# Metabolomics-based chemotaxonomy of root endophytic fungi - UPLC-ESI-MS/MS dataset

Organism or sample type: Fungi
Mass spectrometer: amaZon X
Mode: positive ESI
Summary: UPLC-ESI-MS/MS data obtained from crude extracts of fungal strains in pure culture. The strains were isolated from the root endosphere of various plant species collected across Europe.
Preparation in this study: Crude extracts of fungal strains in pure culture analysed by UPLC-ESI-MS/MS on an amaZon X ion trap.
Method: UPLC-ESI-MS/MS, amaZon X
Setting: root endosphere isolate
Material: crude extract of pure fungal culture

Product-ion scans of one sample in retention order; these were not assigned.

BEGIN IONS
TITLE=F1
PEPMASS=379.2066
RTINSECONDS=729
171.1010 100
159.1038 87
253.1581 83
157.1035 59
293.1776 49
251.1754 41
197.1094 37
295.2169 23
309.2370 23
199.1111 22
185.1155 19
183.0916 15
211.1381 14
307.1951 13
158.1266 13
172.0715 12
283.2104 11
254.1788 11
209.1383 11
173.1543 10
129.0808 10
239.1781 10
297.1746 9
145.1103 9
281.2118 9
223.0828 9
294.1850 8
267.2004 8
END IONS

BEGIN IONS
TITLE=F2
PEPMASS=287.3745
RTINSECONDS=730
269.1768 100
175.1109 57
203.1018 22
161.0822 21
213.1107 20
270.1557 20
123.1286 18
189.0970 18
135.1186 14
121.0802 10
163.0927 10
199.1539 9
147.0663 8
149.1177 8
227.1484 8
231.0860 8
229.1535 7
145.1077 7
173.1100 7
171.0694 7
204.1096 6
217.1272 6
159.0905 6
176.1247 6
201.1358 5
214.1205 5
259.1765 5
245.1469 5
END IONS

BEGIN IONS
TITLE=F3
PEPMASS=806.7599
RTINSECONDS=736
384.1676 100
645.2521 100
545.2123 42
646.2362 29
385.1548 17
266.1127 16
546.2477 14
647.2795 7
402.1782 5
284.1432 5
END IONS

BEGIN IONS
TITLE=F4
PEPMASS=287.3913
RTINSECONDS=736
269.1959 100
175.1106 50
203.1178 27
189.1313 20
123.1406 15
161.1473 15
213.1365 10
231.1761 10
149.0760 9
270.2042 8
227.1765 8
147.0714 8
216.9715 7
245.1618 7
121.0722 6
185.0742 6
259.2017 5
135.0964 5
151.1728 5
229.1461 4
201.1129 4
199.0890 4
END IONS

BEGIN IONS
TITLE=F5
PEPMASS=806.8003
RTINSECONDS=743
645.2396 100
384.1717 80
545.2389 38
646.2188 31
385.1595 18
266.0979 13
546.2226 11
402.1461 4
END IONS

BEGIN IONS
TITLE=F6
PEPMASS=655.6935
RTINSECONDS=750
375.2801 100
393.2975 57
376.2931 30
377.2709 16
394.3296 15
251.1053 6
249.1462 5
319.2482 4
291.2719 4
378.2724 4
END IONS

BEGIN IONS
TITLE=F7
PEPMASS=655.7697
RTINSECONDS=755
375.2598 100
319.2216 84
636.3753 34
637.4462 21
619.4781 20
393.2810 19
638.4130 18
377.3480 18
354.2896 13
594.2585 13
618.2961 12
595.2535 11
621.4363 10
620.1990 10
279.0914 9
625.3946 9
622.5180 8
620.4875 8
566.3686 8
618.5099 8
481.3913 7
376.1795 7
537.4052 7
400.2975 7
466.2528 7
617.3915 7
612.3481 7
544.3762 7
END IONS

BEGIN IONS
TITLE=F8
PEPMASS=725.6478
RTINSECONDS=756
435.3130 100
453.2693 45
436.2971 20
707.4739 19
423.3039 12
417.2908 11
405.3159 10
454.2672 8
708.4435 6
399.2622 5
695.3528 5
689.4630 4
251.2262 4
END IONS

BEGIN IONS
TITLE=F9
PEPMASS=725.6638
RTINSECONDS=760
435.3178 100
453.3038 51
436.3125 35
405.3342 12
423.3185 11
417.2794 11
707.4508 10
454.3225 10
706.5648 8
480.4203 8
708.2921 7
251.1939 6
695.3450 6
347.1935 6
707.0641 5
409.3320 5
399.2758 5
695.9949 4
696.4166 4
677.5443 4
453.9905 4
END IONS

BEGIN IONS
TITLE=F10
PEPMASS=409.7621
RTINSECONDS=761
393.2877 100
391.2849 33
255.1680 29
273.1593 26
395.2820 17
267.1480 15
175.1209 11
323.2449 11
285.1770 9
215.1552 9
392.3508 9
269.1028 9
375.3051 9
191.0838 8
268.1955 7
225.1354 7
305.1561 7
173.1056 7
281.2416 6
286.1532 6
265.1072 6
365.2657 6
309.2505 6
396.2626 6
227.1754 5
271.1746 5
187.1679 5
239.1885 4
END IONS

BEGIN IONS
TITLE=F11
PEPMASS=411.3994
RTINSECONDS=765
393.3066 100
394.3209 24
255.1872 17
273.1107 16
269.1741 13
391.2849 12
375.2667 11
395.2807 11
267.0951 9
285.1373 9
215.1167 8
286.1422 8
287.1443 7
191.0620 6
365.2085 5
392.3100 5
323.2415 5
283.0934 5
233.0923 5
313.2184 5
351.2971 5
383.2546 4
227.1117 4
231.0987 4
243.1176 4
270.1752 4
339.2047 4
173.0828 4
END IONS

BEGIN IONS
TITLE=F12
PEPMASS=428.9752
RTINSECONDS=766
411.2615 100
409.2748 50
287.1604 45
393.2563 39
383.3208 39
241.1255 20
410.3006 19
285.1530 16
391.2717 14
412.2718 14
365.2729 12
303.0849 10
257.1476 9
305.2401 8
313.1397 8
269.2208 8
392.3015 7
327.1926 7
394.3228 7
341.1778 6
283.2130 5
339.2137 5
267.1625 5
191.1385 4
353.2511 4
395.3310 4
309.2823 4
179.1678 4
END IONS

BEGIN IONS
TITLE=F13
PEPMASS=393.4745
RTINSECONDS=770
375.2875 100
267.1516 34
376.2755 23
227.0988 11
249.1735 11
305.1736 10
291.1951 9
323.1823 8
268.1318 7
309.2114 6
END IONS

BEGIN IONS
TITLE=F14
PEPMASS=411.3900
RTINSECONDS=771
393.2924 100
285.1620 36
392.2619 34
394.2870 31
391.2966 30
323.1945 27
339.2243 20
283.1278 20
215.1688 18
284.1532 15
340.1996 15
286.1248 15
375.2955 14
255.0955 13
269.1154 12
161.0859 12
311.1284 12
305.1911 12
241.1656 11
213.1780 11
239.0439 10
321.1920 10
191.0143 10
189.0304 10
199.1071 9
133.1051 9
365.3494 9
243.2168 9
END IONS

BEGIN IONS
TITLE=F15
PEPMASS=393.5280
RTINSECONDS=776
375.2862 100
267.1389 33
376.2603 27
249.1344 16
305.2224 15
291.1903 14
323.1998 13
227.1152 13
309.2058 13
374.2619 9
269.1815 5
163.1289 5
228.1297 5
268.1757 5
365.2708 5
251.1334 4
379.2502 4
373.2385 4
END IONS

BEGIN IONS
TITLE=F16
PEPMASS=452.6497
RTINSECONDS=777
312.3475 100
313.3534 26
310.3308 13
184.1755 4
END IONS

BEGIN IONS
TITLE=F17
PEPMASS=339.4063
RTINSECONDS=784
321.2763 100
303.3121 32
322.2965 20
241.1921 12
227.1841 9
255.1804 9
304.2630 7
269.2724 7
213.0877 6
199.1629 6
247.2208 5
177.2273 5
185.1924 5
237.1268 5
205.1582 5
223.1477 4
END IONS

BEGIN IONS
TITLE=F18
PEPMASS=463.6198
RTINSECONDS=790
355.1743 100
447.2696 18
356.1542 17
446.2369 8
445.2615 6
444.4275 5
402.2373 4
END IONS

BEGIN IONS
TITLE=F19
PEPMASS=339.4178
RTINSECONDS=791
321.2513 100
227.1032 41
283.1283 37
303.3532 32
322.2437 28
239.9440 26
218.8669 21
255.1916 21
199.2105 18
185.0870 17
105.1443 15
320.1103 14
184.0215 14
333.1781 13
149.1479 13
337.3319 11
156.9905 10
238.0844 10
211.0844 9
END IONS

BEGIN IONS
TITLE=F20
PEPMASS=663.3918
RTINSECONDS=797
495.1755 100
631.3318 39
632.2908 29
496.1786 29
588.2951 28
381.3313 24
620.3184 13
380.2981 10
589.2228 9
621.3187 9
633.2736 9
382.3488 7
467.3192 7
619.2251 6
590.3135 5
518.1588 5
497.0721 4
465.1393 4
END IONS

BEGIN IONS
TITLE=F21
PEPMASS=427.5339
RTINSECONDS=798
409.2980 100
408.2661 97
284.1405 31
410.3022 28
380.2654 26
398.2939 24
391.2876 18
411.2692 18
382.3279 16
285.1284 15
302.1091 14
381.2984 13
283.1749 13
282.1431 12
255.1123 11
311.1920 11
310.2252 11
399.2920 10
356.3233 10
267.1741 8
309.2824 8
338.1934 8
300.0917 8
301.1342 7
313.2244 7
241.1991 7
256.2662 7
327.1315 7
END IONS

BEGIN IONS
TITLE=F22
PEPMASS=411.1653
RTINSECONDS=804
391.2824 100
393.2587 70
267.1668 36
392.3196 32
173.1098 23
285.1820 22
394.2835 17
265.1264 16
249.1516 15
223.1319 14
191.1151 13
283.2043 12
321.1766 9
225.1470 9
269.1832 9
159.1849 8
209.1066 8
303.3032 8
237.0963 7
227.1181 7
268.1757 7
185.1101 7
231.1705 7
340.2482 7
189.1425 7
175.0972 6
211.1168 6
183.1385 6
END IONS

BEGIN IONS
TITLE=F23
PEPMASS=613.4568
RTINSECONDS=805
331.1440 100
313.1485 89
595.0431 65
596.0904 53
594.3287 45
595.3828 45
611.3964 44
305.2733 33
356.3279 32
439.4150 28
552.3301 25
379.3728 24
553.3607 24
377.3330 23
593.4404 21
429.1689 19
597.4385 18
256.2512 18
551.4388 16
569.4541 16
578.1586 15
555.3052 14
597.1462 14
378.3195 13
449.1457 13
314.1879 13
255.2875 12
450.2563 12
END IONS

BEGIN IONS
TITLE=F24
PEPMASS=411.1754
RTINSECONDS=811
393.3034 100
285.1270 73
391.2354 73
267.1336 64
287.1441 42
309.1722 37
341.1743 34
375.3253 33
227.1653 26
241.1903 26
219.1032 26
269.2052 25
249.1312 23
323.1948 22
394.3757 21
392.2878 21
315.1397 20
171.0939 19
329.3262 18
253.1823 18
297.1826 17
173.0389 17
191.0639 16
313.1981 15
189.0827 15
265.1691 15
321.2663 15
316.2685 14
END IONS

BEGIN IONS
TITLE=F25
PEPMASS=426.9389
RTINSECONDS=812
409.2792 100
267.1552 42
407.3331 39
391.2781 31
285.1219 23
410.2839 22
381.3347 15
383.2675 12
303.1677 12
408.2532 12
289.1812 11
373.2695 11
327.2242 10
309.2142 10
299.1830 9
392.2579 9
363.2751 9
307.1743 9
255.1310 8
229.1685 8
231.1556 7
283.1426 7
301.1626 7
325.1927 7
357.1656 6
367.3566 6
268.1183 6
312.1661 6
END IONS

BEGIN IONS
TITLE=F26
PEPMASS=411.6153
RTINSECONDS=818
269.1378 100
285.1393 91
353.2569 52
393.3026 51
173.1100 40
341.2440 36
267.1605 33
395.3080 29
287.1313 28
295.1930 24
251.2337 24
191.0475 23
323.1988 23
241.1594 22
189.0987 20
205.0994 20
213.1350 19
145.0917 19
147.0828 17
227.0452 16
286.1479 15
121.1481 15
174.1401 14
171.0637 14
229.0928 14
245.1315 13
309.0979 13
133.1054 12
END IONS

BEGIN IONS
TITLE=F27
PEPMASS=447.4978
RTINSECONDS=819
427.3073 100
294.3348 36
443.2168 34
444.3032 27
411.1997 26
307.1032 24
261.1250 22
389.3351 21
347.2726 21
357.1256 20
303.3344 19
322.3657 17
419.2093 17
301.1782 17
299.0529 15
429.3838 15
399.2287 14
173.0307 14
425.4296 14
263.1156 13
428.1787 13
423.4594 13
232.9594 13
331.1783 13
444.6572 12
123.1468 11
431.2718 11
355.1469 11
END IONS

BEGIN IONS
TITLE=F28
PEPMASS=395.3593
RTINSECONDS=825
311.1920 100
377.2686 90
293.1936 35
269.1582 34
251.1324 32
378.2694 27
271.1662 17
325.2179 17
307.2184 16
312.2024 15
241.1096 15
253.1491 12
297.2485 10
283.2042 9
270.2033 8
337.2346 8
281.2493 8
237.2171 7
211.1730 7
308.2249 6
295.1921 6
294.1772 5
227.1955 5
335.1818 5
223.0699 5
157.0232 5
267.1777 5
225.0808 4
END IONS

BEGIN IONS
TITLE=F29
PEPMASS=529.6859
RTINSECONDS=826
511.3708 100
510.3015 68
513.3151 61
395.3344 54
334.2621 46
247.0532 44
341.2405 43
470.5250 39
501.2117 37
318.7406 37
404.7162 36
485.2345 34
301.3344 31
253.0844 28
467.2717 27
320.1753 27
509.4810 27
415.2409 27
330.3032 23
274.2107 23
483.0844 23
512.2477 22
470.3012 22
384.3657 20
305.1284 20
492.5220 20
428.3063 19
512.0865 19
END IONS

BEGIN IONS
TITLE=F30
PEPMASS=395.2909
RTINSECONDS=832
377.3262 100
311.1827 86
269.1435 56
268.1594 54
251.1674 43
293.1631 39
312.1705 27
378.3264 24
325.2097 18
307.2378 17
241.1350 15
335.2235 14
173.0527 13
211.1220 10
271.1985 10
199.1072 9
294.2784 9
297.2294 9
270.1526 8
213.1438 8
267.1909 8
375.2851 7
283.1826 7
227.1054 7
215.1319 6
201.1765 6
157.0830 6
253.2073 6
END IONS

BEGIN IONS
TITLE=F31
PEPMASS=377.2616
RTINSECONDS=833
293.1707 100
251.1239 73
159.1039 65
171.1084 50
157.0902 46
249.1443 46
253.1515 45
197.0579 30
185.1137 30
283.2289 27
183.0442 24
211.1429 19
294.1811 17
209.1322 16
225.1283 16
307.1746 15
155.1034 14
279.2027 14
252.1755 14
250.0670 12
223.0986 12
291.2613 12
195.0554 11
199.1027 11
237.0615 11
277.1382 10
265.1443 10
142.0975 10
END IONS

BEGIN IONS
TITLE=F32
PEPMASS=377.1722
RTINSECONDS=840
251.1340 100
293.2022 60
249.1799 44
157.0826 42
171.1053 35
159.0882 28
223.1704 27
253.1397 27
250.1734 24
209.1083 22
252.1268 22
291.1325 19
279.1673 15
195.1491 15
305.1621 15
237.1915 14
211.1211 14
197.1127 13
265.1613 13
307.1678 12
177.1085 11
213.1553 11
183.1187 11
263.1696 10
185.1157 9
277.2252 9
142.0654 9
199.1205 9
END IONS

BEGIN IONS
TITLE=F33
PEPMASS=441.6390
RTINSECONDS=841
423.3041 100
421.2990 97
422.3685 77
345.2064 25
301.1006 25
424.2052 22
337.1793 20
233.1062 19
353.1412 18
405.3005 15
189.1780 15
185.0999 14
283.1276 13
259.1767 13
315.2127 13
327.2275 12
303.2010 12
395.2446 11
313.1910 11
161.0885 11
243.1389 11
187.1613 11
338.1355 10
269.2230 10
211.0921 10
411.4037 10
410.3026 10
302.2209 9
END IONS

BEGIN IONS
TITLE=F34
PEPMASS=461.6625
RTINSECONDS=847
445.2169 100
335.1157 31
391.2216 29
442.1907 26
321.1896 24
377.1454 20
433.2949 18
419.2720 17
290.2478 17
378.1177 14
260.2719 14
293.0845 13
459.4906 12
426.2438 11
407.3344 11
403.2713 10
333.2404 10
306.0215 10
196.9586 10
332.2094 10
265.1780 10
443.4056 9
223.9900 9
149.9594 9
443.0218 9
339.0530 9
415.0550 8
288.7989 8
END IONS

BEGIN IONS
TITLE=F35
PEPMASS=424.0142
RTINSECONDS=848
297.1982 100
405.3316 95
311.2525 86
309.2242 70
406.3240 32
325.2214 27
298.1910 22
407.3555 21
310.2390 20
269.2068 19
312.2148 17
253.1933 10
313.2893 10
271.2041 6
326.1628 6
339.2872 6
183.1119 5
211.1230 5
145.1399 5
335.2444 4
267.1337 4
199.1496 4
283.2584 4
159.1185 4
END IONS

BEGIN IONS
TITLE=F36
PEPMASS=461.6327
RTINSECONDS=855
445.2767 100
311.2644 63
444.2660 46
305.1208 43
424.2605 35
442.1700 32
415.2838 24
399.3306 19
443.2812 19
433.2741 18
418.2924 17
312.3036 14
427.0993 13
432.2938 13
255.1323 12
349.0986 12
404.2651 12
431.2932 12
153.0531 11
337.1148 11
319.0802 11
275.0217 11
397.8031 10
425.1866 10
387.1782 10
381.2899 10
210.0843 10
446.3675 9
END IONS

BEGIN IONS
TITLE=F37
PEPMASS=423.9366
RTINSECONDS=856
405.3022 100
311.2284 90
297.2044 89
309.2457 48
406.3452 42
407.3191 39
325.2050 28
269.1932 24
285.2039 16
298.1658 16
312.1635 13
259.1929 12
283.2128 11
310.2426 11
245.2016 10
312.3774 10
253.1332 10
295.1764 10
271.2352 10
335.2006 10
293.1558 9
279.1978 9
213.0819 9
339.2300 9
299.2914 9
391.2754 9
257.1729 9
404.3721 8
END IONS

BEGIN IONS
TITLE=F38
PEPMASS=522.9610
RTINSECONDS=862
298.3147 100
270.3072 84
299.3020 23
271.3044 6
END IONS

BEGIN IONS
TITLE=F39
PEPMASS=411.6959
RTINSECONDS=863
393.3238 100
394.2549 25
269.1620 18
285.1951 14
395.3023 11
335.2730 8
268.1426 8
267.1502 7
323.1758 7
287.1763 7
281.2366 5
392.2976 5
201.1008 5
365.1924 5
251.1112 5
249.1342 4
327.2610 4
301.1313 4
353.2674 4
END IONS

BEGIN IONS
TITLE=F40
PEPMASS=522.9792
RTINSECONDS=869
298.3674 100
270.2946 82
299.3612 19
465.3190 11
296.2393 11
377.3045 9
268.3161 8
255.1411 7
271.2443 7
479.2481 7
433.2977 7
503.3121 7
463.2283 5
481.3408 4
477.3857 4
504.4992 4
505.2293 4
END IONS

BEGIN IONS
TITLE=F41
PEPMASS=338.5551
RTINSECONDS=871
321.2970 100
303.2546 67
213.0069 15
205.2261 13
204.2188 13
304.2617 13
268.2549 12
163.1169 12
109.0930 11
184.9722 10
253.0220 10
123.1298 10
167.0380 9
149.0600 9
224.1468 9
322.1773 8
240.9930 8
322.4008 8
296.3464 7
122.0351 7
275.0859 6
186.1597 6
113.0845 6
238.0843 6
254.0842 6
319.3309 6
184.1079 5
254.3102 5
END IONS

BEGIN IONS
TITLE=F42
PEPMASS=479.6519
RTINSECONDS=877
197.0833 100
353.1121 38
198.1069 17
460.3626 16
410.3142 15
354.3365 10
380.4621 9
449.2410 8
462.5033 8
371.1786 8
284.1548 7
444.2739 6
355.1481 5
298.1154 5
433.2721 5
354.1026 5
265.0674 5
175.1131 5
350.3064 4
336.2734 4
327.2415 4
435.4285 4
282.9594 4
END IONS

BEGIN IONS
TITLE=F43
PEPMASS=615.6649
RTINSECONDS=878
335.1752 100
557.3766 47
596.4175 33
195.0688 17
597.5161 11
558.5132 9
559.4252 8
336.1179 8
579.0967 7
558.3152 6
337.1661 5
503.3728 4
END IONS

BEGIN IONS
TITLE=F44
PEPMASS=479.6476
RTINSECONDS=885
197.0627 100
410.3008 41
461.2796 22
355.0787 22
452.3462 22
239.0292 19
451.2861 15
421.3279 14
367.1918 12
435.3399 11
249.1813 11
242.8656 10
457.8656 10
339.1159 10
463.2407 10
419.2784 10
424.3345 10
350.3969 10
356.0593 9
283.1203 9
272.1477 9
437.3311 9
349.2418 9
384.2168 8
417.2147 8
462.3977 8
191.8595 7
446.2091 7
END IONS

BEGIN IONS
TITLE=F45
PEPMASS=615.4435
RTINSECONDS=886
371.2068 100
583.3505 46
613.4526 35
597.4210 21
313.2205 20
598.3751 20
372.2448 20
335.1875 18
585.3234 17
584.3158 16
329.1855 16
429.3279 15
596.4504 14
582.2615 13
599.2626 13
461.3478 13
595.3305 11
557.4031 10
333.1420 9
577.3773 9
315.1333 9
555.4139 8
571.3256 8
431.2529 8
195.1088 8
377.2353 7
579.3579 7
417.1299 7
END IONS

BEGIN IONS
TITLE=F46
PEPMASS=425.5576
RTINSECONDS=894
406.2704 100
407.2757 98
364.9967 72
285.1460 68
259.0846 52
368.3651 51
409.3323 44
408.2181 43
353.0996 38
173.0866 37
389.2406 35
383.0937 34
177.0219 33
359.1469 31
381.4281 30
311.3020 29
155.0923 28
254.9594 27
407.9940 26
229.0879 26
356.0843 24
269.1157 23
301.1783 23
367.2401 23
172.2168 22
380.3075 21
124.1472 21
163.0216 20
END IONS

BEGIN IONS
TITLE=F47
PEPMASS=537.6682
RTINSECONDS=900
255.0856 100
256.0737 20
197.0913 12
520.4545 7
213.0353 7
END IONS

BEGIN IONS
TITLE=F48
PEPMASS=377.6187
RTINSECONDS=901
171.1035 100
159.1138 97
157.1031 71
253.1564 43
197.0913 37
251.1474 19
185.1111 16
160.1093 15
211.1155 12
172.0763 12
142.1206 10
158.1321 10
199.1447 10
129.0807 9
183.0764 8
293.1487 8
198.1679 8
155.1623 7
254.1989 7
252.1390 7
209.1115 6
223.0688 6
225.1949 6
279.2031 6
143.0869 5
169.1259 5
237.1552 5
128.1022 5
END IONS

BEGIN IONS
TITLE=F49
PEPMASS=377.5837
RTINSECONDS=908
159.1006 100
171.0874 75
157.1168 64
253.1652 35
251.0973 34
197.1286 32
293.1949 28
160.0987 16
158.1056 15
185.0895 14
254.0910 13
183.1118 13
142.0911 11
211.1559 11
131.1077 10
225.2448 9
252.0525 9
172.1056 8
173.1248 8
169.0908 7
223.1505 7
195.0700 7
199.1481 6
181.0561 6
283.2624 6
279.1581 6
198.0590 6
143.0299 6
END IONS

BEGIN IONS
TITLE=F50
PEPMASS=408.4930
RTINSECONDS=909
366.3123 100
350.2817 70
364.2435 32
390.3035 28
226.0925 27
380.2136 24
391.2771 20
367.3721 16
268.1211 15
322.1773 14
351.2550 14
240.0350 12
365.2230 12
308.2491 11
381.2914 10
269.1799 9
255.1140 8
284.1886 7
349.3008 7
368.2428 6
310.2486 5
336.1053 5
282.1823 5
256.1956 5
389.2267 5
363.1347 5
294.1500 4
266.1544 4
END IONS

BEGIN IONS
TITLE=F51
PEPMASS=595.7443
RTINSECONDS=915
313.1546 100
255.1198 29
314.1479 20
271.0904 19
213.1524 6
END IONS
